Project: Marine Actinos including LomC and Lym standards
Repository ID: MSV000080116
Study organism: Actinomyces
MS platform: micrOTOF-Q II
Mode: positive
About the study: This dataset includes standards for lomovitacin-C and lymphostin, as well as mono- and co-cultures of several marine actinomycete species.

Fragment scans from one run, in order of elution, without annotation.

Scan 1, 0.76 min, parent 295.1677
# Vs > 50 %
164.095
# S 20–50 %
218.105	136.059	188.074	232.120
# M 5–20 %
165.093	195.111	144.084	190.091	214.092	127.040	219.103	118.067	167.082	233.124	250.168	132.050	124.069	150.056	189.071	139.077	140.063

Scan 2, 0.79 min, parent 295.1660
# Vs > 50 %
164.091	188.075	218.107	232.121	136.061
# S 20–50 %
124.072
# M 5–20 %
233.129	96.077	219.110	189.074	114.089	180.079	120.075	190.087	140.069	210.995	108.039	149.076	187.066	165.091	110.057	195.111

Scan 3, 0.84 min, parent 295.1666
# Vs > 50 %
188.071	218.106	164.094
# S 20–50 %
232.119	136.061	190.086	189.076
# M 5–20 %
219.114	233.134	187.066	150.058	96.082	124.074	110.060	144.082	167.082	214.088	176.064	114.085	163.066	168.067	122.066

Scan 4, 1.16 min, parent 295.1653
# Vs > 50 %
164.094
# S 20–50 %
136.063
# M 5–20 %
218.109	188.076	165.095	96.078	149.066
# W ≤ 5 %
124.078	263.080

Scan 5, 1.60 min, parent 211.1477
# Vs > 50 %
154.075	211.147
# S 20–50 %
138.128	98.058	114.091	153.066
# M 5–20 %
183.152	155.075	155.156	112.025	151.075	110.064	127.085	126.078	139.132	194.117	166.121	113.071	91.050	125.071
# W ≤ 5 %
124.110	126.124

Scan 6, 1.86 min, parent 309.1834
# Vs > 50 %
202.087	232.122
# S 20–50 %
246.136	204.104
# M 5–20 %
228.104	203.091	247.144	201.080	233.127	190.087	143.072
# W ≤ 5 %
170.066	177.078

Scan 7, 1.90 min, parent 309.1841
# Vs > 50 %
202.087	232.122
# S 20–50 %
246.137	204.103
# M 5–20 %
228.104	203.090	247.144	201.080	233.125	143.074	230.119
# W ≤ 5 %
205.106	177.079

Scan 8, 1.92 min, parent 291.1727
# Vs > 50 %
202.086	246.137
# S 20–50 %
232.124	204.106	228.106	201.079
# M 5–20 %
230.119	130.061	143.075	177.081	229.098	285.100	158.086	289.139	233.127	249.094	97.095	162.061	117.065	142.057	106.067	170.070

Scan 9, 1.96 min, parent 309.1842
# Vs > 50 %
202.088	232.123
# S 20–50 %
246.137	204.104	247.144
# M 5–20 %
228.104	203.091	201.081	233.127	230.120	205.105	143.076
# W ≤ 5 %
177.081	164.073	190.090	273.162

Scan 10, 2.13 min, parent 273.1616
# Vs > 50 %
165.093	214.054	232.076	136.079	245.114
# S 20–50 %
271.157	91.049	255.091	160.086	223.078	228.098	124.062	152.111	235.087	213.073	110.123	130.066	257.114	256.107	122.072	111.065	120.079

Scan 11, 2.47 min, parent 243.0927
# Vs > 50 %
198.067	243.093	172.087	216.079
# S 20–50 %
170.075
# M 5–20 %
130.065	225.072	145.075	200.088	103.049	199.082	182.069	173.090	197.092	217.077	105.061
# W ≤ 5 %
157.066	118.065

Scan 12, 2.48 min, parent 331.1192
# Vs > 50 %
163.075
# S 20–50 %
204.048	229.094	321.122	286.119	165.090	272.120	282.143	243.084	188.036	225.116	284.948	123.071	270.133	186.048	311.140	177.054	256.087	281.071	111.022	172.091	130.041

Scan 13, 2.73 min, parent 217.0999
# Vs > 50 %
202.073
# S 20–50 %
174.081
# M 5–20 %
149.099	203.078	175.086	107.045	145.069	155.076	130.068	201.059	178.044	163.029
# W ≤ 5 %
146.092	173.078	128.073

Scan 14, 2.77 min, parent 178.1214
# Vs > 50 %
105.068
# S 20–50 %
103.053
# M 5–20 %
106.073
# W ≤ 5 %
132.073

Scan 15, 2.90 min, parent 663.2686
# Vs > 50 %
337.072	158.118	176.130
# S 20–50 %
281.047	347.064	144.101	113.057	319.061
# M 5–20 %
338.080	145.086	526.206	127.076	365.076	321.073	309.075	282.049	130.083	114.081	159.119	140.104	162.114	126.090

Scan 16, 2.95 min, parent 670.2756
# Vs > 50 %
337.074	158.118	176.129
# S 20–50 %
281.050	113.060	145.087	347.068
# M 5–20 %
338.076	127.075	159.122	526.195	365.080	114.087	282.053	319.065	95.047	309.079	526.699	348.076	140.108
# W ≤ 5 %
302.194	589.109

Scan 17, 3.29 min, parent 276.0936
# Vs > 50 %
246.085
# S 20–50 %
258.082	216.091
# M 5–20 %
198.079	231.061	247.084	243.057	157.053	173.081	171.068	230.053	248.079	164.015
# W ≤ 5 %
179.039

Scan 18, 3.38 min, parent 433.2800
# Vs > 50 %
156.114
# S 20–50 %
370.248	260.165	398.245	433.275
# M 5–20 %
154.099	278.180	128.117	356.214	157.116	242.159	371.244	431.249	215.150	413.209	399.249	261.171	91.050	218.155	417.256	258.100	393.301

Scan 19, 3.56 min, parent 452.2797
# Vs > 50 %
177.090
# S 20–50 %
207.104	283.148
# M 5–20 %
157.096	143.083	95.053	119.082	129.070	253.148	135.080	292.104	105.068	131.085	182.107	130.078	155.088	124.084	145.094	93.065	209.124	120.091	178.097

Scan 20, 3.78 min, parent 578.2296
# Vs > 50 %
321.077	176.128	158.118	339.083
# S 20–50 %
113.060	145.085	337.071
# M 5–20 %
95.046	281.048	127.075	322.088	114.086	320.071	336.090	353.233	340.095	387.203	338.083	177.138	323.096	393.300	293.070

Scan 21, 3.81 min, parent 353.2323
# Vs > 50 %
353.233
# M 5–20 %
247.088	339.064	351.192	331.102	111.041	225.116	274.226	263.100	337.089	293.047	242.055
# W ≤ 5 %
217.173	325.046	119.083	217.035	245.088	336.044	240.059	252.105	275.085

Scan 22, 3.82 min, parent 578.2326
# Vs > 50 %
176.128	321.079	158.118
# S 20–50 %
113.059	339.089	322.082	337.079	145.085
# M 5–20 %
114.089	281.052	95.046	127.074	340.094	338.080	177.130	140.108	353.230	323.089	159.126	101.062	320.073	336.094

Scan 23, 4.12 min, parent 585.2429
# Vs > 50 %
176.127	158.118	321.076
# S 20–50 %
339.087	337.071	127.076
# M 5–20 %
95.048	322.079	113.061	145.087	114.086	159.120	140.105	281.046	293.074	177.130	336.093	340.088	338.070	115.076
# W ≤ 5 %
309.085	128.078

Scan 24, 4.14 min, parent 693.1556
# Vs > 50 %
321.074
# S 20–50 %
337.069	281.050	322.078	177.088
# M 5–20 %
339.090	207.095	639.121	293.076	309.069	320.068	241.049	338.081	283.052	657.140	628.104	335.087	282.052	323.094	137.024	411.022	573.119

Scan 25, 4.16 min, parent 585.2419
# Vs > 50 %
321.071	158.120	176.128	337.072	339.088
# S 20–50 %
145.087	322.075	113.061	127.078
# M 5–20 %
159.118	323.074	281.058	320.066	338.078	340.088	114.081	393.280	583.252	128.084	140.109	218.089	477.166

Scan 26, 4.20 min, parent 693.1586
# Vs > 50 %
321.075
# S 20–50 %
281.053	337.076	322.087	339.081
# M 5–20 %
177.086	639.133	338.074	293.081	320.069	283.054	335.082	657.140	323.092	241.048	282.047	303.071	207.093	340.094	310.050	309.073	640.141

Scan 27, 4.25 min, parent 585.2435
# Vs > 50 %
158.118	321.076	176.130	339.088
# S 20–50 %
337.068	127.074	453.156
# M 5–20 %
159.122	113.062	281.045	305.093	322.090	565.198	115.084	340.097	95.047	306.087	145.091	336.086	323.092	320.071	338.078

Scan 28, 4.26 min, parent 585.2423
# Vs > 50 %
321.078	176.127	158.119	339.087	337.073
# S 20–50 %
305.082	113.060	453.145	127.075
# M 5–20 %
322.084	565.210	454.151	340.085	115.086	95.046	336.083	566.203	177.133	145.084	114.090	338.083	281.050

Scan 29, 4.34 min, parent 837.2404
# Vs > 50 %
321.079
# S 20–50 %
337.075	322.085
# M 5–20 %
339.086	657.137	323.093	639.132	241.053	338.079	293.077	658.145	640.133	335.084	629.129	336.098	611.125	340.085	283.062
# W ≤ 5 %
675.153

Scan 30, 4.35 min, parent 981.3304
# Vs > 50 %
321.078
# S 20–50 %
337.075	322.086	339.087
# M 5–20 %
657.138	323.092	639.129	241.052	293.082	338.078	658.144	675.153	297.044	335.087	340.089	640.138	403.121	295.069
# W ≤ 5 %
324.076	391.120	629.136	628.107

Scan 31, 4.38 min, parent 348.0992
# Vs > 50 %
348.101
# S 20–50 %
320.099	303.083	319.060
# M 5–20 %
321.105	305.088	332.084	267.109	275.083	331.083	304.072	98.985	306.109	292.075	293.085	277.093	163.081	276.062
# W ≤ 5 %
333.082	335.062	233.063	279.089

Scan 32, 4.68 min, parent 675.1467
# Vs > 50 %
321.077	281.051
# S 20–50 %
337.073	339.088	320.068	282.050
# M 5–20 %
338.076	322.082	293.079	309.077	323.082	639.130	253.049	303.070	319.071	640.120	573.117	275.078	283.060
# W ≤ 5 %
310.074	611.113	610.094

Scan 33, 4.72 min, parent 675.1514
# Vs > 50 %
321.077	281.050	337.072
# S 20–50 %
339.086	322.078	309.078	320.070
# M 5–20 %
338.074	282.053	639.130	640.127	253.051	293.080	303.066	319.063	573.108	340.091	323.082	610.095
# W ≤ 5 %
241.052	621.125

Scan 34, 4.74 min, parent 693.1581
# Vs > 50 %
321.078
# S 20–50 %
281.055	337.067	339.085	322.082
# M 5–20 %
338.076	282.052	320.067	309.079	573.118	639.134	293.080	323.084	640.127	325.068	335.087	283.063	241.061	310.061	574.113
# W ≤ 5 %
571.091	307.060

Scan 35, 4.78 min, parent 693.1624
# Vs > 50 %
321.075
# S 20–50 %
281.046	337.066	322.082	339.079
# M 5–20 %
320.069	639.121	309.079	338.079	323.095	573.112	324.090	640.133	282.043	307.060	241.061	253.067	335.087	574.143	293.079	340.090
# W ≤ 5 %
303.066

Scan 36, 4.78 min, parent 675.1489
# Vs > 50 %
321.073
# S 20–50 %
281.052	339.087	337.071
# M 5–20 %
309.077	282.052	322.089	320.073	338.093	293.076	323.092	573.110	639.121	275.064	340.089
# W ≤ 5 %
304.091	310.081	307.051	319.070

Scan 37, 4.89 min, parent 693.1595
# Vs > 50 %
321.075
# S 20–50 %
281.045	322.080	337.078	339.084
# M 5–20 %
320.066	282.044	639.130	309.073	340.097	323.100	303.064	310.065	293.078	611.124	640.133
# W ≤ 5 %
338.080	325.073	573.113	283.066	403.118	610.086

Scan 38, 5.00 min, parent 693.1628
# Vs > 50 %
321.077
# S 20–50 %
337.073	281.052	322.080
# M 5–20 %
241.049	323.088	293.082	639.118	339.086	609.147	338.076	324.241	611.152	320.068	629.135	295.073	657.144	283.067	335.086	658.129	267.021	628.087

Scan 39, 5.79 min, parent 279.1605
# Vs > 50 %
149.026
# M 5–20 %
121.028	150.026	167.026

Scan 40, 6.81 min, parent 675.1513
# Vs > 50 %
321.078	281.047
# S 20–50 %
339.087	337.073	322.081	320.070
# M 5–20 %
338.078	309.073	282.057	293.075	340.092	639.130	573.110	291.068	319.060
# W ≤ 5 %
303.071	629.130	393.297	294.089	292.073	310.074	537.483

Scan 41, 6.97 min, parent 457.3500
# Vs > 50 %
457.347
# M 5–20 %
455.232	301.147	419.115

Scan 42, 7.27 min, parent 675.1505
# Vs > 50 %
321.077	281.050
# S 20–50 %
339.088	337.072	320.072
# M 5–20 %
322.084	282.057	309.074	639.127	338.078	293.080	303.064	253.050	283.054
# W ≤ 5 %
573.117	310.073	340.099

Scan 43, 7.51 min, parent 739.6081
# Vs > 50 %
381.300
# M 5–20 %
382.305	360.054	385.232	595.565	737.501	661.111	600.518	331.031	565.526	111.109	593.573	736.514
# W ≤ 5 %
305.159	298.288

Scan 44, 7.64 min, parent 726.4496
# Vs > 50 %
133.101	157.101
# S 20–50 %
173.132	171.118	119.086	221.132	158.105	223.149	145.103	209.134	265.197	199.151	211.149	195.116	235.147	142.076	143.087	197.128	263.183	207.119	97.029	105.070

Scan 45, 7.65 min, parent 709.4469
# Vs > 50 %
133.101	157.103	171.115
# S 20–50 %
209.134	145.103	173.134	235.148	158.108	143.085	119.081	207.117	221.136	105.068	265.197	156.093	223.151	222.142
# M 5–20 %
131.084	196.125	211.154	197.130	210.138

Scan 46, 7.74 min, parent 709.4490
# Vs > 50 %
133.100	157.100	158.105
# S 20–50 %
173.132	143.085	171.114	145.097	142.074	194.108	221.129	235.147
# M 5–20 %
208.126	251.181	159.116	170.107	183.123	222.147	209.136	97.023	119.086	263.188	181.097

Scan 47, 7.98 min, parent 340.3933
# Vs > 50 %
340.397
# M 5–20 %
337.282	338.288	298.311	109.109

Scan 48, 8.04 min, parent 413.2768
# Vs > 50 %
133.104
# S 20–50 %
158.106	209.132	157.100	143.085	171.116	131.086	173.131	145.101	105.070	301.152
# M 5–20 %
142.078	169.104	221.134	156.097	161.093	208.123	117.068	184.127	128.059	222.136	194.107

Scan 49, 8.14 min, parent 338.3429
# Vs > 50 %
97.065	284.300	93.068	268.295	114.082	181.093	121.102	95.090	335.202
# S 20–50 %
321.318	107.078

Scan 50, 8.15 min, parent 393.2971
# Vs > 50 %
177.091
# S 20–50 %
393.296
# M 5–20 %
207.095	283.145	126.052	281.204
# W ≤ 5 %
149.019	178.081	253.150

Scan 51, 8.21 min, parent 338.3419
# Vs > 50 %
303.308

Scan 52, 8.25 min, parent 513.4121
# Vs > 50 %
513.417
# M 5–20 %
511.393	283.258	256.263
# W ≤ 5 %
475.302	341.294	174.057	484.405	242.100	510.386	226.216	207.099

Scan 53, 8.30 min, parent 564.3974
# Vs > 50 %
133.100	282.279	310.311	209.132
# S 20–50 %
157.099	119.081	173.133	145.102	158.106	249.165	131.088	221.135	171.119	211.148	197.128	222.137	261.160	159.112	183.119	143.087	195.122	311.308

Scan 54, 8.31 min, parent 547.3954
# Vs > 50 %
545.408
# S 20–50 %
133.097	171.117	119.086	157.100
# M 5–20 %
105.068	145.103	143.087	134.110	158.104	170.111	236.159	142.081	196.135	197.133	130.083	173.137	107.090	245.136	169.103	111.075	131.083

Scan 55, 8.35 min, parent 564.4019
# Vs > 50 %
282.282	310.314
# S 20–50 %
133.102	309.329	311.314
# M 5–20 %
157.105	299.309	209.134	145.102	283.286	327.334	183.118	281.300	143.084	173.132	199.147	561.331	197.128	158.108	207.120	263.180	171.115

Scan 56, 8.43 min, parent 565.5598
# Vs > 50 %
310.313	282.283
# S 20–50 %
311.313
# M 5–20 %
309.330	283.286	281.297	327.338	299.304	133.105	312.310	270.322
# W ≤ 5 %
143.084	284.284	174.142	300.314

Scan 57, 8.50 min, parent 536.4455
# Vs > 50 %
157.100	119.086	105.070	145.104	143.086	133.103	209.133	91.053
# S 20–50 %
183.124	107.086	131.087	159.119	197.137	171.120	169.099	235.146	121.101	182.105	195.119	207.123	277.199	132.095

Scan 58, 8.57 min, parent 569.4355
# Vs > 50 %
119.086	157.101
# S 20–50 %
107.085	105.071	133.103	145.103	171.120	125.096	109.100	195.115	197.136	209.135	121.100	159.121	147.116	131.086	146.105	321.260	143.085	269.228	310.320	93.071

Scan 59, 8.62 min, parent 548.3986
# Vs > 50 %
133.101	157.099
# S 20–50 %
143.089	145.100	209.132	131.082	237.166	119.085	183.117	171.116	173.135	169.100	105.071	221.136	207.118	159.117	199.152	197.136	182.104	156.092	265.204
# M 5–20 %
193.102

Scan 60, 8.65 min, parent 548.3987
# Vs > 50 %
157.099	133.100	145.101	105.067
# S 20–50 %
171.118	173.136	222.138	158.110	195.118	143.087	223.149	119.086	183.116	199.144	209.137	221.133	207.117	156.093	211.150	197.134	159.116	169.100

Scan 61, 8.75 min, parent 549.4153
# Vs > 50 %
133.102	157.103	145.103
# S 20–50 %
171.120	158.107	109.102	209.135	119.087	143.086	211.154	173.135	221.137	156.094	159.121	207.119
# M 5–20 %
197.136	193.102	169.103	105.069	223.154	208.128	195.120

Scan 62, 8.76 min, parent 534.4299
# Vs > 50 %
133.101	145.104
# S 20–50 %
173.136	143.088	209.134	157.103	197.131	171.118	221.140	235.150	119.088	208.126	159.117	95.089	183.120	223.152	269.227	144.087	237.165	158.106	251.184
# M 5–20 %
207.120

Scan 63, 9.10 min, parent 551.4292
# Vs > 50 %
119.085	145.101	133.101	105.068	121.102	157.102
# S 20–50 %
159.118	197.132	95.085	107.084	131.087	183.119	195.117	181.101	143.088	209.134	207.120	233.138	91.053	171.118	249.164	211.153

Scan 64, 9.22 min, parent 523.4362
# Vs > 50 %
523.437
# M 5–20 %
522.599	523.598
# W ≤ 5 %
522.288

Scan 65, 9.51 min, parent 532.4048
# Vs > 50 %
133.100
# S 20–50 %
157.099	171.118	119.085	145.103	170.107	105.069	143.086	158.106	173.133	183.115	208.123	209.134
# M 5–20 %
251.182	184.133	131.081	221.136	181.098	261.160	159.118	265.193	199.147
